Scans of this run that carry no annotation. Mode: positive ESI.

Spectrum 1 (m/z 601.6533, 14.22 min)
172.0219;24
244.8656;27
248.9593;29
265.1379;18
283.0229;15
292.9332;19
299.2092;14
327.0218;16
341.1162;25
342.1781;12
352.9591;19
376.8967;20
413.0218;16
414.9933;50
419.1689;36
421.1779;19
439.0846;14
442.3971;20
447.0218;17
453.0550;13
454.9908;24
459.2174;15
465.1477;14
475.0078;38
475.9299;19
494.2720;27
515.1272;34
515.3406;20
553.3660;17
555.1923;18
581.2729;21
582.2121;30
582.4755;94
583.4415;100
584.3972;17
599.5144;35

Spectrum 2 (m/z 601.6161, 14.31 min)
224.7773;35
248.9905;57
265.0546;20
302.1779;71
306.0844;30
322.9279;38
343.0209;41
343.3707;31
365.1156;37
374.0842;50
381.0842;44
396.9281;23
398.9907;28
422.9602;42
446.7090;18
457.0533;41
460.1782;32
476.1160;36
487.2369;21
488.2214;41
490.1777;22
497.1157;37
517.6160;35
527.2717;32
546.2406;76
557.3039;23
564.4905;22
565.2712;25
569.5544;43
582.4459;100
582.9008;41
583.0875;47
583.3573;62
583.5985;89
599.3276;76
599.6460;19

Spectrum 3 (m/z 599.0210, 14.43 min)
282.3032;22
316.9595;42
369.1327;32
371.0535;32
438.1787;23
444.8658;31
453.3345;25
460.8345;34
475.0757;41
475.4329;37
476.1667;62
476.9631;23
485.3343;36
487.1113;48
488.2716;22
507.3176;59
515.0537;27
517.1605;95
517.4915;33
517.8890;65
518.1758;100
518.4966;39
518.9946;49
528.9911;33
539.3135;32
554.3344;22
564.4280;21
579.0264;56
579.2956;76
579.4857;29
580.2595;66
581.1765;58
581.4117;41
583.2407;20
596.4169;49
597.3284;22

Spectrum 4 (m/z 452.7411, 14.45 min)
172.1693;6
184.1045;5
240.0295;4
310.1991;11
311.1706;3
312.2247;100
313.2416;20

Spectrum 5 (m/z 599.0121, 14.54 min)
200.9904;14
256.8429;22
269.0218;34
311.0529;32
312.9926;37
319.8649;17
331.9906;18
343.0804;27
344.0538;13
371.0535;67
371.9592;16
387.0529;26
392.1467;28
406.1161;19
415.0027;28
452.3654;16
461.0843;14
472.0842;15
473.0464;35
496.2724;48
507.5528;15
515.2476;11
516.1149;20
517.0845;12
520.0531;29
534.4155;35
538.9916;19
552.3640;55
554.7412;35
560.3981;11
570.6462;13
579.4700;15
580.4222;100
582.3024;19
594.3834;20
597.2717;18

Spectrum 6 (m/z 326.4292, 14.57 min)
184.1599;17
185.1155;3
186.1496;100
187.1841;6
310.1497;3

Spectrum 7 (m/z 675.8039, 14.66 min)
217.8344;3
279.0953;11
285.0339;8
335.9818;4
364.0843;5
388.9722;60
390.0485;17
391.2112;6
397.0840;4
404.9104;4
418.9763;29
420.0769;3
459.0638;17
463.0847;3
501.2010;5
505.7090;3
541.2350;100
542.3353;26
550.1788;5
563.1789;3
574.3033;4
584.3040;5
591.1787;4
592.2739;3
594.3212;4
605.1467;7
629.4590;3
630.5839;4
633.5529;3
645.4594;6
646.2822;9
656.3656;6
657.3688;34
658.2430;4
659.4929;13
673.4529;5

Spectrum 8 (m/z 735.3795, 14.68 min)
383.9592;17
385.1387;35
450.9587;8
464.9280;14
490.3987;4
501.2435;98
502.0706;35
502.3786;41
503.2343;16
516.3036;13
518.1450;5
518.6188;22
519.1835;52
519.8728;12
520.2186;36
526.2722;10
532.9299;14
533.1510;19
535.3964;12
590.1785;6
635.3966;7
636.4303;23
637.2095;39
652.7407;7
653.3610;100
653.9111;8
654.2160;100
654.3849;55
655.3791;41
664.9903;22
675.4462;39
687.0220;14
688.4600;13
711.6780;7
732.5096;12
733.8457;4

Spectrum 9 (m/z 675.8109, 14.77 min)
263.1468;35
291.7406;35
379.3344;34
389.0337;71
418.8744;49
419.9886;100
436.9913;34
437.9279;40
451.1584;24
452.2404;32
460.0626;41
461.2650;70
489.1374;65
501.3218;81
503.3318;33
515.4905;61
518.2721;37
541.1292;67
541.3833;34
543.4284;63
555.3033;33
562.3029;34
571.3041;24
585.2095;46
591.2970;82
593.0944;27
607.2617;35
615.0231;24
615.4301;51
628.2408;36
637.2892;60
655.5537;53
657.4326;100
658.3591;32
673.3112;23
673.5107;69

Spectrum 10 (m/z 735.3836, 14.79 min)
342.9903;5
385.0157;11
411.1465;6
435.0594;15
439.8351;5
475.0851;16
501.2185;21
502.1369;13
503.0907;4
517.2946;12
518.9460;16
519.1818;9
520.0386;18
521.0843;4
535.2268;5
536.4908;11
545.1780;9
546.2401;5
553.4521;10
602.5286;8
615.5842;8
633.1795;6
646.6783;7
652.9590;9
653.3478;27
653.7570;4
654.3475;100
655.3702;23
667.4278;4
673.4897;4
675.2021;8
688.6688;9
693.3031;7
715.5219;5
733.4979;5
733.7125;7

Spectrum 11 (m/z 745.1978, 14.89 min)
607.3205;15
608.3044;6
609.1934;2
663.3907;100
663.8852;3
664.3671;43
665.5583;7
675.3724;45
676.3508;23
677.4338;4
736.1165;2

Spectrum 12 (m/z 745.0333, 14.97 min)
418.9905;3
551.2361;2
607.2667;12
608.2638;6
609.3335;3
663.3909;100
664.4395;43
665.3734;7
665.6388;3
675.3900;3

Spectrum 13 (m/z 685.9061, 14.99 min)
268.8968;27
311.9283;42
371.1562;3
428.9581;26
455.1360;5
497.1771;14
533.1775;44
553.3760;54
591.2085;22
598.2095;14
599.2415;100
603.1160;57
604.4871;6
618.3026;66
623.4304;14
629.2046;15
639.1464;38
651.4856;28
679.5221;58
682.6448;11
683.2536;39

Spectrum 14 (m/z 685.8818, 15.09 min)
196.1467;67
267.8652;15
276.0518;15
382.9820;17
385.0222;72
398.9262;12
459.2715;14
462.9281;19
533.3345;20
543.3340;22
557.2101;31
583.4929;23
597.2717;21
598.3297;54
600.0837;22
601.2106;35
603.7386;17
606.4291;62
615.3344;62
618.3680;21
620.0534;33
629.3006;13
649.4908;24
665.6266;31
666.3347;27
683.4227;100

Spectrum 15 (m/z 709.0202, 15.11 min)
551.2275;3
552.1872;3
607.3400;30
608.3214;19
663.4050;100
664.3352;34

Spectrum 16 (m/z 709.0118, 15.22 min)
551.2375;4
607.3081;30
608.3697;18
641.4786;3
663.4082;100
664.0217;3
664.3499;33

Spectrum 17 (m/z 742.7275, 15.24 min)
551.2416;3
552.2670;3
607.3646;29
608.3317;13
662.9180;2
663.3578;100
664.4123;34

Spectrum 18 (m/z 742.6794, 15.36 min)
545.5325;2
607.3254;32
608.3268;12
621.4282;3
662.9362;3
663.3889;100
664.3815;27
675.2727;2
714.1780;3

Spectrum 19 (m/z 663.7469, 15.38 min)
272.8656;2
277.0530;3
282.7423;3
358.9595;3
378.8974;3
397.1154;2
399.0487;4
423.2102;3
433.2093;3
489.2759;7
495.0779;27
495.2227;11
496.1765;16
514.2733;3
519.1777;2
540.7412;3
551.2606;87
552.2611;32
553.2404;2
606.4810;2
607.2952;100
608.2206;35
629.4911;3
643.3849;3
646.5262;5
647.3529;9
662.2290;4

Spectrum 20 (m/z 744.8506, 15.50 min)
265.9294;4
301.9905;3
325.6793;4
462.1166;3
541.4910;2
551.3667;4
607.2587;13
608.3580;2
609.3971;2
610.1785;2
663.3725;100
664.4040;68
665.1075;3
665.4434;15
676.4904;4
683.4722;3
697.4913;4
706.5836;2
725.3583;5
742.8924;3

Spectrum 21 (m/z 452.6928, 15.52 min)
172.0532;10
172.9937;3
184.0831;5
185.1466;3
199.0844;4
212.1149;2
238.9670;5
258.1781;3
304.9901;3
310.2067;33
311.2156;4
312.2019;100
313.2704;32
314.1777;4
367.8971;4
368.7404;3
395.1473;5
406.7759;5
433.0230;4
435.2007;5

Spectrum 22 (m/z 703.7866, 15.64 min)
282.9911;13
299.1471;13
351.2405;9
352.9595;8
388.9922;87
390.0833;22
390.9288;11
409.1153;8
419.1593;38
420.1259;9
430.9908;16
434.9042;16
435.1001;11
459.1499;16
461.9604;8
488.3660;8
523.3347;15
531.2408;26
558.3357;16
561.4282;18
569.2799;100
570.1949;20
570.4536;18
571.3661;9
575.4152;11
617.6155;8
619.4917;10
620.3396;11
631.5837;8
659.3348;16
673.4073;32
674.6006;17
685.5319;33
686.5215;8
701.3381;15
701.5199;16

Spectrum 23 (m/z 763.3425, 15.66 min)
279.0172;7
396.9593;7
411.9165;10
413.2175;31
414.0545;12
529.1376;100
529.4380;13
530.2356;51
530.5505;9
539.2719;14
545.9297;10
546.1589;13
546.3724;8
547.1825;87
547.3588;11
548.3066;54
549.2101;7
561.0845;11
562.1471;11
621.3908;11
624.2406;16
633.3656;7
637.2661;13
644.3657;18
680.3032;9
681.0035;10
681.4506;80
682.3912;91
683.1839;11
684.3055;7
704.4596;7
719.6154;8
728.8342;8
740.8970;16
745.5760;8
761.3034;9

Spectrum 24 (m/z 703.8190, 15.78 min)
326.8989;11
350.1780;8
358.9278;17
388.8959;8
390.8016;6
405.0489;3
409.9592;4
444.9291;39
448.9593;24
517.3679;40
529.1153;41
531.2102;16
537.1870;15
540.1471;14
548.1469;7
555.2075;4
565.6476;12
570.1745;27
571.1157;29
615.2717;13
619.8361;15
620.0561;43
620.4360;16
621.2456;30
625.4006;10
629.3922;4
641.4899;9
645.4907;11
657.2422;14
685.3665;21
701.4352;100
702.3032;15

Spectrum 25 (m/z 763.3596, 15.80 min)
285.0378;18
324.0215;18
389.2405;17
413.2088;7
422.2711;6
482.0519;6
517.2860;21
530.2834;46
531.1399;9
548.1838;19
600.4531;3
603.3655;17
605.5849;25
611.3331;7
613.2283;5
621.3962;100
621.7294;10
622.2426;18
622.3968;14
645.3334;5
664.4267;8
674.8714;17
682.3685;24
683.3653;13
684.3950;8
693.3571;8
694.3649;5
695.3986;33
699.5214;19
703.4909;19
706.5214;10
716.4293;21
719.2953;28
719.4883;3
720.4297;23
727.3336;4

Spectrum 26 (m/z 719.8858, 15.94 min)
283.0787;6
392.9309;87
422.9281;35
435.9896;18
459.1154;66
461.0529;25
492.1778;25
497.1391;15
507.0109;3
509.3969;34
547.2916;3
553.2408;45
561.1471;17
569.3657;70
576.3973;31
577.6140;14
606.3955;43
615.4586;11
617.3026;25
621.5204;5
635.2117;100
637.2489;44
638.2408;33
657.4911;17
659.3130;43
662.4597;23
672.5486;4
675.0424;2
681.2086;20
681.4999;9
683.4786;3
693.4536;5
700.3970;20
701.3079;20
701.7365;28
702.5532;20

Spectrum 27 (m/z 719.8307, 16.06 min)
281.1154;65
291.0519;20
314.0834;34
384.9583;23
413.3029;60
447.0823;17
464.0235;60
489.0515;21
536.1770;21
543.2079;26
549.2709;24
556.3347;79
559.4545;10
573.6155;90
577.1979;5
581.3026;57
593.5537;36
599.3951;14
615.3920;12
620.4855;7
631.3329;28
631.6516;37
635.3103;49
635.9905;59
638.3030;45
640.3322;73
644.4298;80
652.4229;10
671.8401;38
673.2399;40
673.4627;83
676.5530;100
703.0206;19
717.3334;37
717.5787;16

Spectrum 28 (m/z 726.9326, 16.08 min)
211.0529;4
411.1999;4
412.0585;3
413.0089;5
445.1470;3
542.6545;3
543.3033;5
543.5912;4
545.2615;6
546.2400;10
546.8834;3
547.2261;15
548.3973;2
560.3965;3
561.0952;11
561.2896;2
562.2427;6
580.7094;3
590.5530;2
608.2405;5
641.3364;3
642.3060;5
642.9998;5
644.8660;3
649.3345;4
663.3402;9
664.3847;4
670.1158;3
680.8536;8
681.3026;100
681.5062;32
682.0526;2
682.4420;38
707.2442;3
724.8999;3

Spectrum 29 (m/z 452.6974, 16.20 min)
184.1230;6
185.0844;3
238.9249;3
239.1832;3
240.2719;3
242.0845;2
310.2413;12
311.3384;2
312.2034;100
313.2223;21
372.1783;2
407.0196;7
422.1782;4

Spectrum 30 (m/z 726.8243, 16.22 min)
226.8333;3
228.9279;3
319.1498;8
323.0523;5
392.7091;13
393.2109;8
443.3344;17
463.1474;21
471.1532;9
507.2411;3
513.1924;9
546.6484;4
553.2086;5
555.2947;17
562.1475;9
588.7715;5
601.2786;13
640.5842;4
641.1803;12
642.2547;24
643.0845;5
643.3400;6
644.3299;3
657.4910;4
663.3030;5
680.2368;4
680.8556;10
681.3455;100
682.2179;10
682.3657;8
709.5201;3
709.8068;3

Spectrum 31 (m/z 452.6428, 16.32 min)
170.1469;2
172.1967;7
184.0386;3
238.9571;4
268.0529;2
310.1133;7
310.2709;4
311.0532;3
312.2014;100
313.1089;14
313.3197;13
314.2907;3
368.1158;3
409.0228;2

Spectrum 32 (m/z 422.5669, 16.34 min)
134.0062;12
148.0858;7
194.1155;3
195.0623;3
199.9276;2
210.0219;2
237.8656;4
238.9905;3
279.0532;3
296.1154;2
307.0842;3
322.1586;11
324.1469;4
336.1437;100
337.0584;23
339.8654;3
349.9678;4
351.1447;7
352.1265;5
364.1137;6
377.1671;4
403.2095;3
405.2403;3

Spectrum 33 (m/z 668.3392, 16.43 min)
586.3611;100
587.3302;47
588.3514;14

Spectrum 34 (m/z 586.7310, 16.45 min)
474.1687;88
475.1895;29
530.2267;100
531.2280;33

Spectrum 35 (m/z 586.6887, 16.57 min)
176.8932;5
199.0271;3
370.0160;4
371.1733;14
371.9904;2
372.8380;2
418.0734;2
443.7403;2
474.1498;70
475.1517;35
503.8350;2
524.3655;2
525.2939;3
530.2485;100
531.2355;28
532.0220;4
567.0443;5
569.3035;4

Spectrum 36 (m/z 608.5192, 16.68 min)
268.2706;13
271.0209;10
279.0222;39
306.1155;47
313.1151;16
322.0220;29
353.0838;19
383.4601;11
418.9906;20
434.8653;21
441.1173;19
454.1161;100
473.2706;7
483.1469;49
495.1466;22
524.1405;43
526.0848;39
526.9590;14
538.1785;23
547.3656;29
550.0526;17
551.0847;34
560.2117;27
562.0215;18
565.1468;7
591.3663;19
604.9916;30
606.2905;20
606.4919;50

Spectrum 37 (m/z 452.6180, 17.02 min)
134.0528;2
172.1351;13
173.2093;7
184.1636;3
310.2551;17
310.9642;4
312.2762;100
313.2733;24
314.3342;6
322.8655;2
368.6544;3
368.8495;6
369.6801;4
388.9692;5

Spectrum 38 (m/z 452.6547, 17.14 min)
172.0224;21
184.0804;27
212.1203;11
226.8031;11
241.0198;2
310.1128;29
311.1778;5
312.1450;100
312.3088;37
313.2646;67
322.8036;21
324.6792;13
324.9752;4
354.2390;4
368.7396;37
370.7516;14
384.6780;7
387.0219;7
409.8662;5

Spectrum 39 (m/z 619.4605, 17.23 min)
305.0546;28
308.9594;30
311.0844;23
313.1162;25
379.0842;72
388.3352;35
398.9911;48
407.0842;53
408.8659;38
438.1789;38
441.1162;36
449.2087;29
469.6776;36
472.8652;28
473.1187;93
476.2727;41
476.8655;88
501.2086;32
534.8138;65
535.1152;19
535.3697;30
535.7966;30
536.0897;20
536.4058;56
537.0418;100
537.4915;90
538.2081;20
538.5266;36
542.8046;27
567.0288;23
576.4596;34
589.3035;18
597.9285;44
600.3652;27
601.2078;19
603.3621;29

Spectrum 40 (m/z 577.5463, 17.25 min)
177.1158;13
202.9577;9
221.9006;24
227.2093;39
237.9905;31
239.0833;7
260.9909;30
265.1207;34
297.1465;23
313.0399;100
319.0840;23
322.9575;10
340.0511;7
354.1155;15
393.1138;9
438.8493;24
455.2159;17
493.0227;9
494.9982;8
506.8941;31
516.2418;13
519.3656;67
529.1782;22
534.0847;12
534.8326;7
535.1722;66
541.3041;14
551.8344;41
554.7419;37
557.5212;11
557.7162;9
558.0543;11
559.1355;42
568.2822;60
575.1570;65
575.3398;54

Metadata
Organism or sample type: Fungi
Instrument: amaZon X
Preparation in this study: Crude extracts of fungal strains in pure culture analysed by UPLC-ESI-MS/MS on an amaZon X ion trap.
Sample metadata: setting: root endosphere isolate; method: UPLC-ESI-MS/MS, amaZon X; material: crude extract of pure fungal culture
Dataset: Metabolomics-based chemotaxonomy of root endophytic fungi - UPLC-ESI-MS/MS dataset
